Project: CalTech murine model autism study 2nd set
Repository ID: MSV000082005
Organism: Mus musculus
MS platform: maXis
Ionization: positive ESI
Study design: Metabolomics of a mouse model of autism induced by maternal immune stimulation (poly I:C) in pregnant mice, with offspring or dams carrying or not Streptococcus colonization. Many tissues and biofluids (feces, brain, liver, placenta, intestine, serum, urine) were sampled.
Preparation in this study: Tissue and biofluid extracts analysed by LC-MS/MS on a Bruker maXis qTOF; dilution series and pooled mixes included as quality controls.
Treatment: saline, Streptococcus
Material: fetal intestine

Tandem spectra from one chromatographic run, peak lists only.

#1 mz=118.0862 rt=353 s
116.973 <0.101>
117.958 <0.037>
118.086 <1.000>

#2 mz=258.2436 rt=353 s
123.115 <0.084>
133.064 <0.159>
163.050 <0.060>
166.974 <0.102>
175.113 <0.096>
175.153 <0.066>
192.999 <0.060>
204.100 <0.099>
212.237 <0.066>
213.147 <0.084>
219.137 <0.066>
225.130 <0.084>
240.266 <0.063>
258.243 <1.000>

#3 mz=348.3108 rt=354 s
166.105 <0.116>
167.143 <0.069>
203.007 <0.062>
206.947 <0.073>
255.050 <0.084>
256.264 <0.138>
257.273 <0.067>
277.107 <0.056>
280.949 <0.054>
283.983 <0.062>
300.292 <0.189>
330.925 <0.060>
344.862 <0.064>
348.314 <1.000>

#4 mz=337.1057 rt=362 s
86.097 <0.089>
128.988 <0.116>
141.070 <0.093>
146.104 <0.093>
244.938 <0.093>
257.011 <0.111>
257.261 <0.200>
274.955 <0.102>
288.938 <0.093>
320.260 <0.102>
331.222 <0.204>
335.186 <0.098>
335.217 <0.196>
337.108 <1.000>

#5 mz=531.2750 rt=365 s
118.085 <0.053>
119.086 <1.000>
120.088 <0.081>
133.065 <0.135>
135.084 <0.031>
263.129 <0.158>
264.133 <0.037>
397.205 <0.047>
411.178 <0.041>
531.276 <0.295>

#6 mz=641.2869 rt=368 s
161.097 <0.208>
175.041 <0.128>
233.075 <0.308>
300.114 <0.168>
367.155 <0.196>
434.186 <1.000>
434.684 <0.756>
436.187 <0.184>
437.196 <0.348>
463.344 <0.180>
535.510 <0.128>
603.357 <0.132>
606.233 <0.128>
639.336 <0.144>

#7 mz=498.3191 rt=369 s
265.255 <0.190>
339.262 <0.139>
339.290 <0.415>
340.297 <0.119>
357.296 <0.337>
363.987 <0.112>
419.228 <0.112>
419.255 <0.119>
421.369 <0.112>
437.198 <0.316>
439.197 <0.173>
480.234 <0.150>
480.307 <0.466>
498.322 <1.000>

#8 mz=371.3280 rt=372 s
236.092 <0.064>
258.017 <0.044>
268.206 <0.033>
268.265 <1.000>
269.270 <0.164>
270.264 <0.071>
311.207 <0.035>
371.325 <0.157>

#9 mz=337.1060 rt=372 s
132.941 <0.137>
184.094 <0.110>
196.926 <0.141>
207.944 <0.119>
231.988 <0.115>
233.161 <0.101>
250.952 <0.163>
282.098 <0.097>
284.871 <0.088>
303.140 <0.154>
313.065 <0.115>
325.996 <0.106>
335.234 <0.207>
337.106 <1.000>

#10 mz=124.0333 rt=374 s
84.960 <0.442>
102.973 <0.558>
113.967 <1.000>
120.976 <0.512>

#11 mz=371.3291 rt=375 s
81.068 <0.102>
85.025 <0.222>
131.082 <0.088>
146.998 <0.095>
207.130 <0.137>
234.891 <0.120>
247.939 <0.109>
260.974 <0.099>
268.266 <1.000>
269.275 <0.169>
289.052 <0.088>
305.032 <0.113>
342.062 <0.099>
369.249 <0.106>

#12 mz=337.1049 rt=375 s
175.001 <0.132>
193.988 <0.128>
220.961 <0.108>
221.192 <0.100>
232.978 <0.116>
239.094 <0.104>
249.959 <0.108>
263.003 <0.100>
282.009 <0.104>
293.111 <0.136>
302.048 <0.124>
309.063 <0.112>
313.158 <0.120>
337.104 <1.000>
